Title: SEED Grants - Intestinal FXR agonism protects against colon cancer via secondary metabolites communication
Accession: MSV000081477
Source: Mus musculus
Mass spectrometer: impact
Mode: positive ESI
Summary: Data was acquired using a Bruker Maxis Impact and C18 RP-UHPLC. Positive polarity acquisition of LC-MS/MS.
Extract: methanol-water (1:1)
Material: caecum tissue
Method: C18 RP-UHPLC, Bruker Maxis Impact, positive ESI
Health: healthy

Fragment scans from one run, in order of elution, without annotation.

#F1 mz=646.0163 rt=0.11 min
m/z (Th)  Abundance
176.0462  5
301.8702  5
451.8666  6
576.1642  5
602.0095  5
644.0074  100
646.0147  11

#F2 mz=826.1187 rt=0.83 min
m/z (Th)  Abundance
132.0812  1
146.0601  3
159.0912  1
188.0702  34
189.0736  4
205.0967  9
206.1002  1
540.0039  3
622.0285  100
623.0317  14
624.0325  2

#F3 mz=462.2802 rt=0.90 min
m/z (Th)  Abundance
96.0486  5
128.0685  8
130.0872  15
136.0869  7
138.1288  23
146.0630  6
184.1320  100
185.1310  8
188.0708  26
204.1216  10
206.1180  5
225.1231  12
227.1377  15
243.1319  7
253.1541  7
261.1295  6
279.1528  30
283.1690  5
313.1693  5
319.1870  6
331.1916  7
335.0916  6

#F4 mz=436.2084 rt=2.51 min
m/z (Th)  Abundance
112.1110  11
113.0783  3
118.0783  3
120.0799  6
121.0637  6
134.0602  6
136.0755  4
138.1314  3
141.0912  3
146.0964  6
162.0910  100
163.0948  8
164.1023  3
176.0144  3
191.1394  3
200.0702  4
204.1443  3
210.1227  4
275.1740  18
323.1251  10
375.6971  3
378.8169  3

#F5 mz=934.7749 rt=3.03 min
m/z (Th)  Abundance
127.0393  31
129.0532  20
145.0477  67
163.0608  50
165.0778  25
183.0878  98
253.0792  14
325.1145  58
390.0432  17
408.0537  84
409.0542  26
410.0541  14
552.0941  100
553.0958  40
554.0936  11
570.0991  11
714.1426  61
715.1531  24
716.1562  11
876.1992  65
877.1992  13
878.1977  14

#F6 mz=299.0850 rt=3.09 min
m/z (Th)  Abundance
130.0658  12
167.0234  9
168.0777  13
173.0296  20
174.0393  9
186.0381  19
188.1223  9
211.1253  14
212.1209  12
213.0457  47
214.0562  14
221.1068  12
222.1162  26
223.1222  21
226.0652  9
227.0624  12
240.0349  10
255.0949  100
256.0934  19
281.0706  11
297.1783  9
299.0832  71

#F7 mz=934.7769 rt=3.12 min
m/z (Th)  Abundance
127.0378  14
145.0513  85
163.0599  29
165.0770  15
183.0870  57
271.0809  14
313.1497  14
325.1118  48
374.0632  18
390.0433  48
408.0519  66
409.0668  33
487.1624  12
536.1136  14
552.0941  100
553.0991  37
554.0839  18
714.1484  69
715.1511  27
876.2050  88
877.2059  28
878.1996  15

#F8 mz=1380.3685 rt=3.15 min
m/z (Th)  Abundance
390.0464  11
408.0531  100
409.0580  18
410.0575  6
552.0961  23
570.1066  9
714.1497  28
715.1515  10
716.1609  6
732.1589  13
733.1645  5
876.2007  41
877.2066  15
878.2061  7
1038.2554  40
1039.2556  21
1040.2562  8
1200.3016  23
1201.3093  10
1202.3104  6
1220.3350  5
1380.3770  45

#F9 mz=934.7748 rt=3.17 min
m/z (Th)  Abundance
127.0403  28
129.0562  14
145.0485  36
163.0602  44
165.0743  24
183.0864  92
268.0492  15
277.0528  11
289.0923  14
325.1128  43
326.1175  16
390.0403  34
391.0427  15
408.0524  30
534.0850  23
552.0955  62
553.1014  18
714.1475  100
715.1474  30
716.1507  11
876.1956  49
877.1975  25

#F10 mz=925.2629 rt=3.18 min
m/z (Th)  Abundance
97.0274  10
128.0430  11
145.0491  61
146.0525  12
163.0592  57
289.0913  19
325.1135  63
390.0425  52
408.0520  70
534.0807  22
536.1082  14
552.0933  100
553.0994  19
698.1970  10
714.1555  30
715.1520  31
716.1587  16
860.2264  13
876.1987  32
877.2056  17
922.0092  61
923.0069  30

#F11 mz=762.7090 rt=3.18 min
m/z (Th)  Abundance
85.0336  14
97.0297  10
127.0394  14
145.0513  19
289.1088  8
301.1566  8
337.6782  6
374.0669  27
390.0421  30
391.0413  8
408.0536  52
409.0576  21
436.1146  7
552.0958  100
553.0997  22
554.1033  7
565.0678  7
610.1555  9
698.1710  14
699.1807  7
714.1460  33
715.1460  11

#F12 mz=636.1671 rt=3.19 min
m/z (Th)  Abundance
191.0383  12
228.0576  10
255.0179  10
258.9890  11
263.0761  10
272.0660  28
276.9942  9
297.0294  9
348.0817  35
349.0901  18
353.0962  14
354.0993  12
374.0639  25
390.0402  100
391.0448  19
399.0549  9
408.0546  66
409.0530  16
481.0711  10
541.0795  10
552.0936  10
636.1635  8

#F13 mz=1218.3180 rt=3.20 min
m/z (Th)  Abundance
348.0846  4
390.0425  7
391.0486  3
408.0528  100
409.0533  22
410.0572  5
552.0959  25
553.0949  8
554.1031  3
570.1051  7
714.1490  23
715.1511  7
732.1572  5
876.1984  32
877.2012  12
878.2123  4
1038.2548  21
1039.2589  9
1056.2618  6
1200.3148  5
1201.3030  3
1218.3186  37

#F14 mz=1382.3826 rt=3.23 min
m/z (Th)  Abundance
390.0402  9
408.0531  50
409.0556  15
552.0968  39
553.0922  12
570.1058  8
714.1510  40
715.1504  19
840.1814  11
876.2004  100
877.2031  45
878.2085  20
1038.2499  39
1039.2620  20
1040.2544  9
1058.2776  8
1200.3109  17
1201.3127  10
1218.3079  7
1220.3262  8
1380.3634  24
1382.3898  39

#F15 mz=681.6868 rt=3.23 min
m/z (Th)  Abundance
120.0788  5
127.0415  7
145.0441  4
156.0805  4
192.0890  4
300.1437  4
348.0964  8
349.0065  4
374.0640  19
375.0678  4
390.0433  26
391.0440  8
392.0553  4
408.0488  33
409.0602  8
536.1174  6
540.0141  3
542.0916  4
552.0995  17
553.0967  7
622.0269  100
623.0291  10

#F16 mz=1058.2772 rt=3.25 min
m/z (Th)  Abundance
348.0890  8
390.0405  12
391.0464  3
408.0537  100
409.0573  28
410.0513  8
536.1029  3
552.0979  25
553.0961  9
570.1072  5
714.1443  23
715.1505  7
716.1598  4
876.1981  20
877.2050  8
894.2099  13
895.2092  6
896.2276  15
897.2258  5
1038.2495  4
1056.2633  28
1058.2761  42

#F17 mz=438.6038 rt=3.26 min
m/z (Th)  Abundance
84.0620  8
104.0545  11
130.0629  13
136.0762  12
145.0471  8
156.0777  11
159.0925  11
191.0401  8
199.1093  8
265.0807  8
285.1920  8
312.1608  8
323.0970  13
348.0885  100
374.0685  45
375.0661  10
390.0482  17
392.0785  11
395.2106  8
408.0513  33
417.1064  9
436.2198  10

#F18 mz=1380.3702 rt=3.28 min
m/z (Th)  Abundance
390.0441  19
391.0451  4
408.0526  8
534.0847  18
535.0887  4
552.0951  21
553.0994  8
696.1399  4
714.1497  100
715.1511  35
716.1525  11
858.1855  3
876.2015  55
877.2044  23
878.2029  10
879.2020  3
1038.2546  28
1039.2592  12
1040.2621  5
1200.3032  13
1201.3062  8
1380.3679  35

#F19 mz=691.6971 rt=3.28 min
m/z (Th)  Abundance
99.0447  9
129.0543  24
145.0492  21
147.0648  20
165.0760  15
183.0856  40
348.0879  13
374.0671  23
375.0639  8
390.0406  100
391.0453  29
392.0263  6
392.0605  6
408.0526  42
409.0562  8
474.0598  6
534.0840  31
535.0894  11
536.1173  11
552.0917  37
553.1002  13
622.0362  17

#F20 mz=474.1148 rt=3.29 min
m/z (Th)  Abundance
97.0290  9
98.9732  9
158.9923  8
191.0402  21
192.0467  37
200.0476  18
201.0535  12
209.0558  10
219.0206  9
261.0300  12
272.0667  29
273.0717  19
348.0885  63
349.0949  12
374.0695  34
375.0699  14
390.0433  100
391.0469  39
392.0445  11
408.0526  22
423.0905  11
474.1188  8

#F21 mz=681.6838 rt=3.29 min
m/z (Th)  Abundance
97.0299  8
99.0427  4
145.0504  14
273.0735  4
348.0858  20
365.1374  4
374.0640  28
390.0424  47
391.0460  22
408.0503  24
409.0554  11
474.0674  6
534.0921  10
535.0917  12
536.0972  5
540.0555  5
552.0950  44
553.0933  12
554.0993  5
585.1309  6
622.0298  100
623.0392  17

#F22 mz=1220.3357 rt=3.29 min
m/z (Th)  Abundance
390.0379  27
408.0545  63
409.0594  18
534.0898  10
552.0981  37
696.1400  14
698.1715  9
714.1473  63
715.2046  9
732.1670  10
876.2035  100
877.1959  39
896.2440  20
1038.2554  16
1039.2577  18
1040.2438  10
1056.2744  15
1057.2753  9
1058.2700  20
1059.2797  11
1218.3132  28
1220.3287  52

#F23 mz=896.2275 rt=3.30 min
m/z (Th)  Abundance
129.0538  2
175.0621  2
348.0857  11
349.0886  3
374.0660  4
390.0431  11
391.0479  3
408.0535  100
409.0576  18
410.0543  6
552.0951  21
553.0974  5
554.1035  1
570.1043  3
714.1484  4
732.1547  2
733.1605  2
734.1736  34
735.1794  10
736.1786  4
894.2111  4
896.2279  46

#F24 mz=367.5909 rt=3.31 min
m/z (Th)  Abundance
85.0271  7
105.0699  4
109.0300  4
116.9922  4
134.9979  5
139.0503  61
145.0996  4
158.9981  5
166.0852  7
195.1186  4
201.0113  9
218.1314  4
221.0378  4
293.2370  6
310.1685  7
312.8992  4
331.1591  8
348.0857  100
349.0922  23
349.1718  18
350.1774  4
364.1234  4

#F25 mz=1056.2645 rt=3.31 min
m/z (Th)  Abundance
348.0898  8
374.0640  7
390.0429  21
408.0531  100
409.0569  19
552.0953  60
553.0977  11
554.1025  5
570.1064  6
714.1464  39
715.1494  18
716.1447  6
840.1814  8
841.1835  8
876.2009  76
877.2047  30
878.2016  8
894.2094  8
896.2299  10
1038.2579  8
1039.2645  5
1056.2644  56

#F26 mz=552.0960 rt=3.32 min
m/z (Th)  Abundance
162.0912  7
182.0963  7
195.1041  8
229.1522  7
239.0439  8
245.1060  7
257.0388  8
283.1618  7
348.0877  36
349.0850  7
370.8336  7
374.0646  33
375.0695  8
376.0850  10
390.0429  100
391.0439  15
392.0406  20
405.0814  9
408.0526  43
409.0551  11
420.7583  6
552.0993  33

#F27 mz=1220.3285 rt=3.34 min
m/z (Th)  Abundance
390.0439  28
391.0436  10
408.0529  14
534.0830  23
535.0916  6
536.0839  3
552.0945  27
553.0990  7
696.1358  6
714.1475  100
715.1531  43
716.1510  13
717.1501  3
876.2018  58
877.2034  22
878.2036  8
1038.2512  17
1039.2555  9
1040.2495  3
1200.2941  4
1218.3120  25
1220.3290  46

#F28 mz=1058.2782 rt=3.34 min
m/z (Th)  Abundance
348.0848  12
374.0659  10
390.0444  37
391.0473  12
408.0522  96
409.0577  27
410.0520  7
552.0955  75
553.0986  22
554.1046  9
570.1031  7
696.1324  8
714.1473  70
715.1542  23
840.1810  19
876.2005  100
877.2084  46
878.2062  12
894.2057  10
896.2230  23
1056.2655  31
1058.2772  75

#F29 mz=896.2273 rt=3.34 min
m/z (Th)  Abundance
186.0773  4
348.0848  14
390.0433  36
391.0475  12
408.0533  100
409.0523  23
410.0578  9
534.0826  7
535.0897  5
536.0742  4
552.0927  41
553.1050  7
554.1010  4
570.1071  6
714.1487  16
715.1667  5
733.1821  4
734.1741  28
735.1810  9
736.1927  4
894.2025  5
896.2291  47

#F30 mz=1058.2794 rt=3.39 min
m/z (Th)  Abundance
374.0627  4
390.0432  40
391.0478  10
392.0417  3
408.0534  13
409.0569  3
534.0842  27
535.0898  7
536.0899  3
552.0957  28
553.0991  7
554.1012  3
696.1347  5
714.1483  100
715.1519  33
716.1554  12
858.1921  3
876.2001  32
877.2042  17
878.2068  6
1056.2629  7
1058.2788  57

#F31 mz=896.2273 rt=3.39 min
m/z (Th)  Abundance
348.0859  19
349.0912  6
374.0665  17
375.0686  4
390.0430  36
391.0455  9
392.0438  3
408.0542  100
409.0550  23
410.0576  9
534.0836  3
552.0949  51
553.0966  15
554.0976  6
714.1452  17
715.1489  5
716.1563  3
734.1729  43
735.1776  19
736.1877  5
894.2172  5
896.2300  78

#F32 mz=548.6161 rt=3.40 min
m/z (Th)  Abundance
112.0415  5
129.1066  4
136.0774  14
139.0559  5
142.1240  5
161.0162  6
183.1474  5
221.0334  8
235.1170  6
244.0986  5
257.0507  7
330.1542  5
363.0618  4
371.1240  7
374.0656  6
375.0631  4
390.0413  100
391.0404  17
392.0462  10
405.1714  5
408.0544  5
545.1384  17

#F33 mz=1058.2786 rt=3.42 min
m/z (Th)  Abundance
110.0974  6
390.0454  47
391.0485  12
408.0518  21
409.0571  7
416.2352  4
509.1666  6
534.0837  33
536.0963  5
552.0997  35
553.0994  9
714.1474  100
715.1542  46
716.1523  19
734.1831  15
876.2005  54
877.2083  20
878.2076  6
896.2182  10
1039.2822  5
1056.2677  17
1058.2721  66

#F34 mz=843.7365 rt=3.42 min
m/z (Th)  Abundance
127.0400  25
145.0488  53
146.0608  10
163.0590  26
241.0754  9
268.0488  11
269.0448  7
325.1141  11
337.1146  7
374.0625  7
390.0469  39
391.0411  18
408.0429  11
534.0757  7
552.0922  55
583.5769  8
636.1620  8
678.1290  8
714.1486  100
715.1552  33
716.1469  17
717.1453  7

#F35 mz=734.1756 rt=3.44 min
m/z (Th)  Abundance
129.0547  1
348.0869  40
349.0898  8
350.0940  2
374.0672  13
375.0730  3
390.0423  12
391.0484  3
408.0536  100
409.0573  27
410.0529  7
411.0588  1
552.0969  11
553.0989  2
554.0834  1
622.0255  3
732.1567  2
734.1722  20

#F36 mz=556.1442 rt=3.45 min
m/z (Th)  Abundance
116.0692  3
126.0921  3
213.0877  2
213.1213  3
218.1173  3
242.0553  5
242.1156  3
272.0731  5
344.0815  3
348.0880  47
349.0922  16
350.0999  3
353.0938  3
374.0661  26
375.0668  8
390.0366  5
392.0743  100
393.0785  21
394.0858  4
408.0553  7
512.7182  3
556.1423  29

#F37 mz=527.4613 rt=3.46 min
m/z (Th)  Abundance
101.0089  9
120.0799  9
182.0279  11
185.1632  9
191.0385  15
192.0500  10
201.0017  8
242.0523  17
263.0564  12
272.0624  22
273.0761  16
297.0498  11
321.0489  8
343.1897  9
348.0859  24
353.0961  9
374.0629  27
390.0424  100
391.0545  20
392.0403  9
408.0620  16
409.0538  10

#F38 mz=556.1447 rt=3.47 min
m/z (Th)  Abundance
121.0402  1
138.1316  2
142.0717  2
165.1253  1
175.0962  1
192.0497  3
298.1250  1
348.0869  59
349.0911  9
350.0974  3
374.0670  44
374.1200  2
375.0678  8
376.0749  2
390.0381  5
392.0761  100
393.0799  26
394.0870  5
408.0474  3
459.2026  1
554.1170  3
556.1459  51

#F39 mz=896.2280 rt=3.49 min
m/z (Th)  Abundance
348.0860  6
374.0626  9
375.0674  3
390.0421  100
391.0472  21
392.0428  5
408.0518  33
409.0571  9
474.0689  2
534.0851  50
535.0861  11
536.0860  6
552.0953  50
553.1008  9
554.0974  3
696.1426  5
697.1478  2
714.1473  88
715.1531  28
716.1492  11
717.1641  2
896.2285  60

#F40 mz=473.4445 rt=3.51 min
m/z (Th)  Abundance
112.1171  15
120.0785  13
158.0983  14
167.0771  11
167.1137  11
185.1080  37
192.0427  12
201.0056  11
213.1066  20
227.1363  10
272.0630  13
287.2051  10
298.1957  18
317.0376  14
317.1194  13
326.1982  15
341.2297  11
349.0881  15
374.0650  100
375.0736  16
390.0407  60
391.0507  11

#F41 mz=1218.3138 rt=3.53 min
m/z (Th)  Abundance
390.0415  18
391.0484  4
408.0573  4
534.0889  5
552.0951  61
553.0975  16
554.0984  4
696.1357  4
714.1487  100
715.1504  32
716.1517  11
876.2033  46
877.2091  17
878.2042  6
1038.2526  23
1039.2532  9
1040.2531  6
1056.2588  2
1200.3073  7
1201.2955  3
1202.2961  2
1218.3175  70

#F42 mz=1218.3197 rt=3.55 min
m/z (Th)  Abundance
301.1402  3
390.0446  19
534.0849  10
552.0934  42
553.1024  16
554.0956  4
662.6408  3
696.1430  6
714.1512  100
715.1517  38
716.1600  14
717.1547  4
857.6172  3
858.1987  3
876.2053  38
877.2098  20
878.1907  12
1038.2549  19
1039.2681  12
1040.2480  5
1200.3099  8
1218.3153  37

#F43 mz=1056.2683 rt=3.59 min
m/z (Th)  Abundance
374.0665  4
390.0430  16
391.0475  5
408.0514  9
534.0854  4
535.0795  3
552.0956  77
553.1000  21
554.0977  6
556.1514  4
696.1324  4
697.1428  3
714.1480  100
715.1511  30
716.1483  12
858.1876  2
876.2022  31
877.2093  12
878.2217  5
1038.2554  8
1039.2480  3
1056.2645  49

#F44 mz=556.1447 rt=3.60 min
m/z (Th)  Abundance
348.0867  51
349.0899  12
350.0946  1
374.0654  67
375.0697  15
376.0716  2
392.0758  73
393.0797  16
394.0823  3
538.1351  1
554.1276  3
556.1447  100

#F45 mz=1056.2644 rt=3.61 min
m/z (Th)  Abundance
367.1143  8
390.0429  41
391.0469  15
534.0763  14
552.0964  88
553.0996  17
554.1133  8
555.9969  6
607.1733  7
714.1465  100
715.1533  28
716.1515  27
734.1671  12
735.1933  10
736.1756  9
737.1936  7
756.1536  9
876.2004  41
877.2139  7
1038.2500  10
1040.2902  6
1056.2721  40

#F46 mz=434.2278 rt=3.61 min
m/z (Th)  Abundance
98.9767  4
112.1120  11
131.0005  4
146.0979  14
159.0003  7
161.0178  5
167.0244  6
179.0230  4
197.0302  4
221.0336  12
239.0434  21
257.0517  8
258.1277  4
259.1799  4
270.1148  4
307.0734  5
374.0562  5
390.0417  100
391.0487  28
392.0393  6
431.2573  4
434.2317  4

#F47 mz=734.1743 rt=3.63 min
m/z (Th)  Abundance
348.0865  17
349.0905  3
374.0654  13
375.0657  2
390.0431  100
391.0450  23
392.0420  5
393.0429  1
408.0532  30
409.0569  8
410.0508  2
474.0632  2
534.0841  18
535.0883  5
536.0873  2
552.0953  17
553.0982  5
554.0984  1
734.1742  34

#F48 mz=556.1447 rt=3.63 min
m/z (Th)  Abundance
136.0750  3
183.0987  2
185.0924  2
211.1862  2
255.0492  2
348.0862  54
349.0878  12
374.0655  80
375.0717  17
390.0388  4
391.0450  3
392.0765  76
393.0782  11
394.0784  5
434.0867  2
494.1096  7
504.7010  2
536.1141  3
537.1209  2
538.1341  2
554.1257  12
556.1445  100

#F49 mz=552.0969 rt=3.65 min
m/z (Th)  Abundance
131.0674  14
160.0827  14
163.1160  14
183.1019  23
229.1296  15
263.1443  19
288.1893  16
326.1266  14
348.0855  35
374.0651  100
375.0797  21
390.0453  34
391.0570  26
392.0344  16
392.0801  73
435.0814  15
464.0854  17
494.1014  47
495.1060  14
536.1181  45
537.1210  25
552.0917  18

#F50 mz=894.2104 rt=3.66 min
m/z (Th)  Abundance
348.0884  4
374.0663  7
390.0443  54
391.0458  12
392.0453  3
408.0527  12
534.0885  8
552.0958  100
553.1016  29
554.1034  6
570.1113  3
571.1113  3
612.1171  2
696.1442  4
697.1379  3
714.1486  75
715.1539  24
716.1530  7
858.1796  3
876.2097  7
877.2079  4
894.2142  50

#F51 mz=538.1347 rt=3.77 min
m/z (Th)  Abundance
81.0345  2
84.0469  2
98.0986  2
129.1006  3
147.1131  3
156.0768  2
167.1123  2
256.1446  2
306.0718  2
341.2362  2
348.0861  44
349.0897  9
374.0652  57
375.0653  9
376.0674  2
392.0747  40
393.0795  16
394.0871  2
477.0965  2
533.8040  2
536.3085  2
538.1346  100

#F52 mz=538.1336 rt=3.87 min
m/z (Th)  Abundance
120.0784  1
130.0854  3
147.1149  2
169.1405  1
183.1073  2
217.1308  2
244.1662  2
311.1523  2
348.0865  40
349.0890  10
350.0955  2
374.0647  34
375.0687  7
376.0696  1
390.0920  1
392.0760  44
392.1631  2
393.0814  17
394.0778  2
440.3211  1
514.3138  1
538.1341  100

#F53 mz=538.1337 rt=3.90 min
m/z (Th)  Abundance
118.0722  7
129.0687  8
131.0507  6
147.1142  8
180.1046  11
183.1001  8
199.1034  7
293.2119  7
319.0759  7
321.1205  9
348.0856  58
349.0916  13
374.0691  51
375.0624  6
392.0759  80
393.0826  17
393.1205  6
410.9557  8
455.2326  7
465.1594  9
469.2084  7
538.1348  100

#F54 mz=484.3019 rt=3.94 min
m/z (Th)  Abundance
101.0643  5
110.0714  15
110.1052  3
111.0812  3
112.0922  5
119.0835  3
147.1090  6
156.0775  34
167.0699  3
193.1192  3
203.0541  6
211.1363  4
225.1945  4
325.6535  3
350.1856  4
374.0560  3
390.0386  3
420.2959  3
438.2951  22
439.2948  4
466.2841  5
484.3012  100

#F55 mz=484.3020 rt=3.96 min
m/z (Th)  Abundance
92.0572  6
110.0698  14
140.0673  11
143.0849  7
151.1081  6
157.0773  11
175.1136  11
180.0703  9
197.1200  10
207.1032  8
244.1570  6
273.1789  10
302.1321  7
334.7308  6
367.2310  9
438.3077  8
439.2914  10
440.3144  10
466.2996  9
467.2893  6
468.3010  7
484.2993  100

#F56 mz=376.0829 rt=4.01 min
m/z (Th)  Abundance
116.0562  1
121.0750  1
130.0638  1
136.0794  1
151.1200  1
165.0714  1
200.1196  1
213.1429  1
275.0678  1
286.0125  1
287.0692  2
287.1051  1
302.0769  2
303.0844  3
304.0977  6
330.0831  2
332.0930  2
348.0859  16
349.0780  7
350.0705  1
367.1250  1
376.0817  100

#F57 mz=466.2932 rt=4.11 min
m/z (Th)  Abundance
110.0725  14
133.1001  5
136.0785  6
139.0526  5
146.0960  9
147.1166  5
156.0771  8
159.0932  5
170.0604  5
183.0992  5
195.1500  6
197.1991  6
209.1497  5
249.1661  5
293.1683  8
351.0829  6
390.0425  100
391.0504  20
392.0524  15
420.2870  9
464.1930  5
466.2888  10

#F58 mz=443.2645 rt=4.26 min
m/z (Th)  Abundance
135.1146  12
158.0825  10
159.1173  18
160.0996  12
167.0963  16
169.0857  10
183.1875  12
185.1066  32
187.1539  9
193.1167  12
195.1167  11
211.1462  15
213.1023  9
223.1457  15
249.1645  9
269.1649  9
284.1716  15
297.1853  10
335.2372  26
353.2461  100
354.2482  33
371.2645  35

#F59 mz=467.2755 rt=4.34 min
m/z (Th)  Abundance
121.0389  26
139.0506  100
157.0994  5
160.0419  6
171.1208  7
173.0697  5
189.1253  7
211.1342  9
211.1869  5
226.1699  5
233.1378  6
234.1222  7
247.1403  6
293.2107  6
337.2495  7
351.1803  15
369.1944  20
412.2768  16
420.2824  5
449.2626  14
450.2707  7
467.2772  65

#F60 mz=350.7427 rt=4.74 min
m/z (Th)  Abundance
258.0665  4
259.0771  3
275.0723  8
286.0843  3
287.0699  11
288.0738  2
301.0783  2
302.0804  9
303.0698  3
304.0964  12
307.0765  2
308.0791  3
315.0678  4
321.0715  4
326.0696  2
329.0675  11
330.0747  18
331.0747  3
338.0748  4
348.0862  100
349.0903  17
350.7409  3
